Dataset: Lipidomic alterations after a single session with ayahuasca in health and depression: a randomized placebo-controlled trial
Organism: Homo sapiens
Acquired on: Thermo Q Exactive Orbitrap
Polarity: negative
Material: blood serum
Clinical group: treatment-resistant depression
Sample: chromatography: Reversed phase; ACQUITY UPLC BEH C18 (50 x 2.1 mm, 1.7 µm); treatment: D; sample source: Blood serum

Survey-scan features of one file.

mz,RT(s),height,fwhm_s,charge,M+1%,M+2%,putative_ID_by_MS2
331.1400,718,5.9e5,109,-,-,-,
241.2173,718,2.4e6,134,-,-,-,
283.1916,719,6.1e5,104,-,-,-,
281.2487,720,8.7e5,109,-,-,-,
285.2073,721,6.3e5,86,-,-,-,
185.0819,722,6.5e5,121,-,-,-,
256.2364,723,2.3e6,117,-,-,-,
297.2435,723,2.0e6,96,-,-,-,
359.1714,723,6.9e5,90,-,-,-,
126.9872,723,5.8e5,109,-,-,-,
421.2994,724,9.5e5,97,-,-,-,
137.0274,724,5.6e5,4,-,-,-,
315.1451,725,6.9e5,101,-,-,-,
213.1861,726,1.3e6,101,-,-,-,
144.0454,726,5.9e5,110,-,-,-,
327.2540,726,5.6e5,93,-,-,-,
171.1391,728,2.3e6,159,-,-,-,
393.1712,728,1.1e6,127,-,-,-,
373.1869,729,7.2e5,92,-,-,-,
686.5692,729,5.6e5,93,-,-,-,
423.3844,729,6.1e5,94,-,-,-,
369.3010,729,6.0e5,83,-,-,-,
279.9179,730,1.6e6,9,-,-,-,
269.2487,730,1.5e6,98,1,23,-,
265.1481,731,2.4e6,102,-,-,-,C12H25O4S-
337.2361,731,1.2e6,121,-,-,-,
241.1082,731,9.9e5,99,-,-,-,
339.2903,731,9.3e5,94,-,-,-,
340.2031,731,1.5e6,107,-,-,-,
313.1650,731,9.1e5,106,-,-,-,
417.2124,731,8.8e5,106,-,-,-,
269.2124,731,8.3e5,88,-,-,-,C16H29O3-
143.1077,733,2.0e6,519,-,-,-,C8H15O2-
143.0713,733,7.1e5,128,-,-,-,
293.1759,734,1.5e6,108,-,-,-,
226.1450,734,5.6e5,90,-,-,-,
401.2183,734,5.7e5,100,-,-,-,
345.1556,734,5.7e5,87,-,-,-,
215.0925,735,9.2e5,127,-,-,-,
300.2626,735,6.1e5,100,-,-,-,
273.1345,736,8.4e5,117,-,-,-,
242.1762,736,5.7e5,109,-,-,-,
255.2330,737,1.4e7,128,-,-,-,
311.1687,737,1.3e7,112,-,-,-,C17H27O3S-
325.1843,737,1.3e7,114,1,19,3,C18H29O3S-
227.2017,737,2.7e6,105,1,20,-,C14H27O2-
207.0121,737,1.8e6,112,-,-,-,
213.1497,737,1.6e6,104,-,-,-,
185.1547,737,8.2e5,115,-,-,-,
299.1497,739,6.7e5,115,-,-,-,
271.1189,739,6.1e5,96,-,-,-,
339.1998,741,6.7e6,113,-,-,-,
766.5396,741,5.8e5,18,-,-,-,
201.1133,744,7.6e5,119,-,-,-,
241.1446,744,5.5e5,95,-,-,-,
297.1530,745,5.4e6,114,-,-,-,
298.1565,748,9.9e5,106,-,-,-,
112.9856,749,4.9e6,126,-,-,-,
185.0278,749,1.8e6,110,-,-,-,C8H9O3S-
139.0071,750,1.4e6,106,-,-,-,C3H7O4S-
229.1080,751,5.8e5,98,-,-,-,
279.0393,752,7.8e5,127,-,-,-,
124.9914,754,1.1e7,123,1,3,-,
312.1722,754,2.6e6,114,-,-,-,
329.1606,754,7.1e5,109,-,-,-,
199.0976,755,6.8e5,111,-,-,-,
405.2678,755,5.5e5,64,-,-,-,
217.1081,756,6.2e5,113,-,-,-,
239.0962,757,9.5e5,75,-,-,-,
243.1238,758,7.1e5,93,-,-,-,
327.1804,759,7.4e5,107,-,-,-,
279.9180,761,6.6e5,9,-,-,-,
204.0000,771,6.3e5,36,-,-,-,
209.9491,779,1.2e7,16,1,13,14,
182.9300,779,1.3e6,14,1,17,45,
129.0194,779,6.3e5,56,-,-,-,
198.9077,781,5.6e5,19,-,-,-,
225.9267,782,8.0e5,21,-,-,-,
273.0983,782,5.7e5,14,-,-,-,
483.3100,782,9.8e5,33,1,36,-,
137.0274,783,5.5e5,7,-,-,-,
195.9331,784,9.5e5,37,-,-,-,
540.3215,784,9.0e5,31,-,-,-,
188.0353,785,5.9e5,16,-,-,-,
443.2595,787,4.1e6,23,1,24,5,
202.9969,787,9.5e5,22,-,-,-,
168.9141,787,8.1e5,27,-,-,-,
170.9112,787,5.8e5,29,-,-,-,
510.3285,787,5.7e5,48,1,39,-,
513.3022,787,1.1e6,24,-,-,-,
245.1030,787,1.0e6,19,-,-,-,
441.2631,788,1.0e7,22,-,-,-,
468.2818,788,6.2e6,25,1,28,6,
279.9179,788,6.7e5,2,-,-,-,
467.3048,789,1.1e6,24,-,-,-,
442.2656,790,2.6e6,23,-,-,-,
519.2791,790,9.1e5,22,1,40,-,
362.9819,790,7.8e5,15,-,-,-,
353.0136,791,1.4e6,27,-,-,-,
121.9441,791,8.3e5,31,-,-,-,
143.9914,792,2.6e6,25,-,-,-,
143.0349,792,5.7e5,19,-,-,-,
119.9470,792,2.5e6,29,-,-,-,
159.0662,792,1.0e6,96,-,-,-,
465.3073,793,2.0e7,24,1,30,-,
116.9725,793,2.9e6,27,-,-,-,
115.9207,793,1.0e6,53,-,-,-,
173.0455,793,9.6e5,78,-,-,-,
280.9793,793,7.6e5,15,-,-,-,
355.0106,793,6.3e5,27,-,-,-,
383.9838,794,1.0e6,21,-,-,-,
405.2862,794,7.1e5,21,-,-,-,
137.0275,794,6.5e5,17,-,-,-,
118.9695,794,9.4e5,25,-,-,-,
143.0211,794,7.0e5,25,-,-,-,
358.9617,794,6.8e5,21,-,-,-,
469.0291,794,6.7e5,13,-,-,-,
742.5400,794,6.5e5,9,-,-,-,
305.0232,795,3.8e6,16,1,12,-,
387.0262,795,2.0e6,14,-,-,-,
145.0506,796,3.6e6,21,1,8,-,
157.0505,796,1.9e6,15,-,-,-,
158.9754,796,1.5e6,56,-,-,-,
627.0187,797,6.5e5,15,-,-,-,
230.0281,797,5.8e5,12,-,-,-,
223.0200,798,4.4e6,20,1,7,-,
463.0125,798,4.3e6,22,1,15,-,
219.9775,798,3.5e6,58,-,-,-,
356.9648,798,2.2e6,21,1,9,-,
274.9619,798,2.1e6,24,-,-,-,
545.0155,798,1.8e6,17,-,-,-,
227.0530,798,6.8e5,14,-,-,-,
276.9587,798,6.4e5,25,-,-,-,
520.9707,798,6.1e5,16,-,-,-,
141.0169,799,7.2e7,41,1,4,-,
447.0350,799,5.5e5,21,-,-,-,
438.9676,799,1.2e6,19,-,-,-,
465.9867,799,6.0e5,16,-,-,-,
176.9810,800,9.9e5,45,-,-,-,
400.9985,800,8.3e5,17,-,-,-,
232.9245,800,5.7e5,12,-,-,-,
291.0076,801,5.6e5,14,-,-,-,
381.0092,801,1.1e7,22,-,-,-,
236.9922,801,2.4e6,18,1,18,-,
301.9806,801,1.2e6,26,-,-,-,
451.2918,801,1.2e6,19,-,-,-,
192.9586,802,6.6e6,36,-,-,-,
448.9967,802,1.2e6,14,-,-,-,
194.9556,803,2.1e6,36,-,-,-,
775.6134,803,1.6e6,4,-,-,-,
269.0131,803,6.7e5,15,-,-,-,
127.0013,804,3.1e6,20,-,-,-,
365.0314,804,1.6e6,20,-,-,-,
432.9507,804,1.1e6,17,-,-,-,
352.9291,804,1.1e6,15,-,-,-,
202.9874,804,9.9e6,25,-,-,-,
366.9935,804,2.0e6,13,-,-,-,
187.0098,804,1.6e6,16,-,-,-,
514.9540,804,6.6e5,14,-,-,-,
478.9848,804,5.8e5,13,-,-,-,
284.9906,805,2.8e6,15,-,-,-,
442.9798,805,1.5e6,12,-,-,-,
778.5875,805,8.4e5,4,-,-,-,
606.9858,805,7.6e5,10,-,-,-,
703.0046,805,7.4e5,20,-,-,-,
396.9829,805,6.4e5,15,-,-,-,
352.9448,805,6.1e5,11,-,-,-,
283.0286,806,5.6e6,23,-,-,-,
360.9766,806,2.2e6,12,1,11,-,
279.9177,806,1.5e6,6,-,-,-,
350.9478,806,1.4e6,17,-,-,-,
382.0127,806,1.3e6,22,-,-,-,
344.9990,806,1.0e6,10,-,-,-,
459.9700,806,5.9e5,20,-,-,-,
621.0015,807,2.4e6,17,-,-,-,
524.9827,807,1.2e6,13,-,-,-,
377.9667,807,1.1e6,15,-,-,-,
254.9487,807,8.8e5,15,-,-,-,
600.9690,807,6.0e5,10,-,-,-,
460.9886,807,5.7e5,14,-,-,-,
299.0061,807,3.0e7,26,-,-,-,
378.9851,807,1.5e6,16,-,-,-,
523.0208,807,1.4e6,11,1,24,23,
568.9481,807,1.1e6,11,-,-,-,
285.0261,807,8.5e5,20,-,-,-,
672.9357,807,5.9e5,7,-,-,-,
656.9563,807,5.7e5,7,1,51,-,
456.9955,808,1.3e7,17,1,14,3,
538.9985,808,6.1e6,15,1,17,4,
476.9846,808,1.4e6,15,1,32,-,
302.9989,808,7.3e5,22,-,-,-,
203.9908,808,6.0e5,17,-,-,-,
614.9845,809,5.1e6,12,1,18,-,
441.0178,809,3.1e6,12,-,-,-,
696.9879,809,2.2e6,13,1,24,-,
343.0371,809,9.3e5,16,-,-,-,
778.9913,809,7.4e5,11,1,26,-,
681.0101,809,7.3e5,12,1,31,-,
574.9506,809,6.9e5,9,1,43,-,
334.9704,809,5.9e5,14,-,-,-,
605.0239,809,5.7e5,11,-,-,-,
374.9921,810,3.1e7,18,1,11,2,
300.0095,810,2.7e6,24,1,18,-,
599.0072,810,1.5e6,12,1,28,-,
284.0302,810,1.0e6,20,-,-,-,
217.0030,810,2.1e8,28,1,7,1,
201.0255,810,3.6e7,27,1,10,14,
359.0147,810,1.1e7,16,1,22,14,
532.9814,810,5.5e6,14,1,18,4,
220.9958,810,4.6e6,28,1,8,-,
517.0037,810,2.7e6,12,1,32,15,
690.9707,810,1.1e6,15,-,-,-,
772.9738,810,1.0e6,14,1,29,-,
501.0263,810,6.1e5,11,1,38,33,
442.0200,811,7.6e5,15,-,-,-,
674.9930,812,5.8e5,11,-,-,-,
217.0874,814,5.7e5,23,-,-,-,
686.5691,815,1.4e6,3,1,38,-,
513.3023,815,1.1e6,4,-,-,-,
659.5500,815,9.2e5,4,1,54,-,
132.8678,821,1.1e6,15,-,-,-,
134.8651,821,8.4e5,13,-,-,-,
254.9492,827,8.1e5,7,-,-,-,
276.9313,827,8.0e5,6,-,-,-,
194.9280,827,7.5e5,6,-,-,-,
146.9659,829,1.4e7,12,-,-,-,
172.9578,831,3.1e6,9,-,-,-,
